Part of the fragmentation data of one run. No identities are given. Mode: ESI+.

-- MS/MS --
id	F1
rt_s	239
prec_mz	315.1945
(100.998,80)
(149.111,53)
(207.140,57)
(237.180,92)
(239.171,79)
(272.129,68)
(273.130,56)
(275.175,53)
(277.216,72)
(279.182,52)
(281.194,53)
(312.325,52)
(313.208,81)
(315.193,1000)

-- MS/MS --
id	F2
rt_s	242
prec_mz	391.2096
(149.024,128)
(151.037,191)
(193.081,220)
(199.071,116)
(231.097,136)
(247.129,225)
(285.108,124)
(287.163,293)
(303.121,1000)
(304.124,310)
(315.194,181)
(316.194,127)
(357.200,230)
(391.205,108)

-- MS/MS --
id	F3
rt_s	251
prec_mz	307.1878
(147.075,146)
(187.112,164)
(206.128,1000)
(207.098,381)
(208.104,167)
(220.149,138)
(247.129,351)
(259.864,96)
(266.214,140)
(271.122,116)
(290.183,124)
(305.158,325)
(305.204,137)
(307.189,566)

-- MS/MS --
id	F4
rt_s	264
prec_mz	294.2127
(133.101,258)
(160.134,617)
(177.072,270)
(180.037,314)
(193.075,283)
(204.178,289)
(214.075,396)
(217.094,371)
(251.081,277)
(251.886,346)
(277.143,314)
(277.219,314)
(278.184,258)
(294.214,1000)

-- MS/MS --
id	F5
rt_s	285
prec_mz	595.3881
(137.098,44)
(149.093,95)
(229.073,62)
(235.131,159)
(289.151,44)
(291.164,98)
(307.161,143)
(308.156,64)
(309.203,1000)
(310.205,257)
(311.213,55)
(325.165,55)
(343.182,61)
(463.272,49)

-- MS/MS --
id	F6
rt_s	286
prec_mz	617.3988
(145.026,71)
(147.004,59)
(211.061,64)
(217.081,71)
(311.220,58)
(313.176,121)
(329.156,77)
(331.185,1000)
(332.190,340)
(333.203,258)
(334.204,68)
(344.193,53)
(549.369,53)
(617.403,69)

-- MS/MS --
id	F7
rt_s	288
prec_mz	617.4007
(103.986,56)
(145.023,103)
(188.077,62)
(189.085,57)
(203.068,61)
(217.081,67)
(249.057,57)
(257.111,57)
(309.206,103)
(313.173,212)
(315.144,60)
(331.186,1000)
(332.188,217)
(333.202,179)

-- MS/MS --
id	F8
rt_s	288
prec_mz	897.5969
(199.059,83)
(211.065,571)
(212.067,96)
(229.075,350)
(239.095,87)
(307.156,775)
(308.162,127)
(325.168,596)
(343.178,135)
(383.177,264)
(479.266,129)
(575.366,80)
(611.382,1000)
(612.388,369)

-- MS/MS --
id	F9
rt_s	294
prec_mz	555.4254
(133.100,152)
(139.109,185)
(147.118,147)
(149.134,200)
(155.108,198)
(167.108,171)
(217.192,251)
(235.205,147)
(251.202,977)
(269.210,253)
(270.213,269)
(291.193,413)
(441.319,232)
(555.426,1000)

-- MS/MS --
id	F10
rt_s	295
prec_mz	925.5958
(211.063,317)
(229.078,301)
(307.157,395)
(313.175,485)
(325.172,273)
(331.158,425)
(331.185,411)
(353.168,276)
(355.186,277)
(639.380,1000)
(640.382,405)
(641.400,343)
(922.006,895)
(923.013,425)

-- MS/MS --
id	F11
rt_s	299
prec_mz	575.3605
(97.060,30)
(127.052,23)
(129.065,21)
(149.126,21)
(171.111,21)
(201.163,21)
(207.100,105)
(275.198,30)
(291.192,1000)
(292.195,103)
(309.202,78)
(343.256,22)
(445.269,22)
(560.372,21)

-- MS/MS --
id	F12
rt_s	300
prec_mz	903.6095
(211.065,83)
(217.081,219)
(229.080,387)
(230.081,67)
(307.156,110)
(308.160,141)
(313.175,332)
(314.177,97)
(325.162,68)
(326.171,62)
(331.185,1000)
(332.190,206)
(617.400,486)
(618.403,234)

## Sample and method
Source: Cyanobacteria
Mass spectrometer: maXis
Preparation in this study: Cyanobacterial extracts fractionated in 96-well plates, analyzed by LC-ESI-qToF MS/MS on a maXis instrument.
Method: LC-ESI-qToF MS/MS, maXis
Dataset: Cyanobacteria
Accession: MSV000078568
